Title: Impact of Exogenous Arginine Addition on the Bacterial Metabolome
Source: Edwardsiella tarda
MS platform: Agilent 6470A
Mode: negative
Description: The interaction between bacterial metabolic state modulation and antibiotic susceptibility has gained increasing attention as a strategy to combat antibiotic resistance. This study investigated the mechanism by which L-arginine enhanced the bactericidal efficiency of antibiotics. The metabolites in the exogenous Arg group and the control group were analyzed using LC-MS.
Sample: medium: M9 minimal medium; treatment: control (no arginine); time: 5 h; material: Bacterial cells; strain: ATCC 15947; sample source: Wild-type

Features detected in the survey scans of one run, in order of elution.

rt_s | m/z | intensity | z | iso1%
447 | 439.2472 | 1.6e6 | - | -
447 | 600.1776 | 9.7e5 | - | -
448 | 267.1961 | 2.7e6 | 1 | 16
449 | 300.2538 | 2.2e6 | 1 | 19
449 | 368.2410 | 6.9e5 | - | -
452 | 311.2224 | 9.8e5 | - | -
452 | 427.2094 | 7.3e5 | - | -
452 | 463.2466 | 1.5e6 | - | -
454 | 385.9381 | 7.4e5 | - | -
454 | 269.2120 | 6.1e6 | 1 | 16
454 | 337.1992 | 1.6e6 | 1 | 22
455 | 329.1753 | 2.6e6 | 1 | 22
455 | 584.2836 | 1.2e6 | 1 | 31
455 | 508.2671 | 8.3e5 | - | -
455 | 420.2150 | 6.7e5 | - | -
455 | 450.2706 | 5.4e6 | 1 | 21
455 | 284.2227 | 4.9e6 | 1 | 16
455 | 269.1543 | 2.5e6 | 1 | 18
455 | 183.1744 | 1.0e6 | - | -
455 | 373.0445 | 6.5e5 | - | -
456 | 552.2187 | 4.9e6 | 1 | 23
456 | 642.1884 | 1.0e6 | 1 | 26
456 | 620.2065 | 9.6e5 | - | -
456 | 536.2162 | 9.5e5 | 1 | 36
456 | 574.2006 | 9.1e5 | - | -
456 | 404.2645 | 8.5e5 | - | -
457 | 465.2616 | 1.5e6 | 1 | 22
457 | 668.1656 | 7.8e5 | - | -
458 | 532.1899 | 3.3e6 | 1 | 18
458 | 199.1694 | 1.7e6 | - | -
458 | 600.1778 | 1.6e6 | 1 | 26
458 | 496.1401 | 8.3e5 | 1 | 28
458 | 454.1735 | 7.1e5 | - | -
458 | 113.0072 | 8.1e5 | - | -
458 | 480.2725 | 8.0e5 | - | -
460 | 453.2617 | 2.1e6 | 1 | 25
460 | 440.2411 | 5.9e6 | 1 | 22
460 | 300.2538 | 2.9e6 | 1 | 17
460 | 508.2282 | 8.8e5 | - | -
460 | 368.2410 | 8.7e5 | - | -
461 | 256.1913 | 1.8e6 | 1 | 14
462 | 512.2878 | 1.0e6 | - | -
463 | 626.1936 | 5.1e6 | 1 | 26
463 | 694.1813 | 2.3e6 | 1 | 29
463 | 105.5577 | 2.3e6 | - | -
463 | 480.1892 | 2.2e6 | 1 | 24
463 | 762.1692 | 1.2e6 | 1 | 31
463 | 105.5600 | 1.1e6 | - | -
463 | 845.4714 | 1.1e6 | 1 | 45
463 | 867.4527 | 9.7e5 | 1 | 39
463 | 552.1886 | 9.4e5 | - | -
463 | 620.1767 | 8.8e5 | - | -
463 | 214.0477 | 7.9e5 | - | -
463 | 548.1770 | 7.1e5 | - | -
463 | 522.1556 | 2.7e6 | 1 | 29
464 | 478.2565 | 1.5e6 | 1 | 27
464 | 427.2091 | 8.4e5 | - | -
464 | 479.0159 | 9.1e5 | 1 | 38
465 | 584.2836 | 2.3e6 | 1 | 27
465 | 112.9894 | 9.5e5 | - | -
466 | 285.2067 | 1.1e6 | - | -
466 | 241.1803 | 1.0e6 | - | -
466 | 178.9621 | 8.8e5 | - | -
467 | 165.0397 | 1.5e6 | - | -
467 | 113.0067 | 9.1e5 | - | -
469 | 337.1323 | 1.2e6 | 1 | 19
470 | 339.2145 | 1.7e6 | 1 | 20
470 | 451.2822 | 1.6e6 | - | -
470 | 521.2128 | 9.2e5 | 1 | 23
471 | 410.2308 | 3.7e6 | 1 | 18
472 | 199.1693 | 1.9e6 | - | -
472 | 435.1753 | 1.9e6 | 1 | 20
473 | 105.5592 | 4.6e6 | - | -
473 | 105.5607 | 2.1e6 | - | -
473 | 688.1650 | 6.7e5 | - | -
473 | 522.1555 | 5.0e6 | 1 | 34
473 | 845.4706 | 5.0e6 | 1 | 42
473 | 694.1811 | 3.5e6 | 1 | 26
473 | 867.4529 | 3.4e6 | 1 | 41
473 | 480.1891 | 3.2e6 | 1 | 22
473 | 762.1686 | 1.6e6 | 1 | 29
473 | 552.1883 | 1.5e6 | 1 | 19
473 | 935.4400 | 1.3e6 | 1 | 40
473 | 576.1634 | 1.1e6 | 1 | 35
473 | 620.1760 | 1.0e6 | - | -
473 | 105.8084 | 9.2e5 | - | -
473 | 574.1710 | 6.8e5 | - | -
474 | 105.5577 | 5.3e6 | - | -
474 | 548.1772 | 1.2e6 | 1 | 19
474 | 196.0371 | 1.2e6 | - | -
474 | 830.1566 | 7.8e5 | 1 | 43
474 | 911.4793 | 7.3e5 | - | -
474 | 295.0966 | 6.9e5 | - | -
475 | 889.4970 | 8.4e5 | 1 | 52
475 | 602.2318 | 2.2e6 | 1 | 28
475 | 436.2455 | 1.0e6 | 1 | 28
475 | 670.2200 | 9.7e5 | 1 | 32
475 | 589.3618 | 8.0e5 | - | -
479 | 379.1885 | 1.5e6 | 1 | 19
479 | 276.1599 | 1.3e6 | - | -
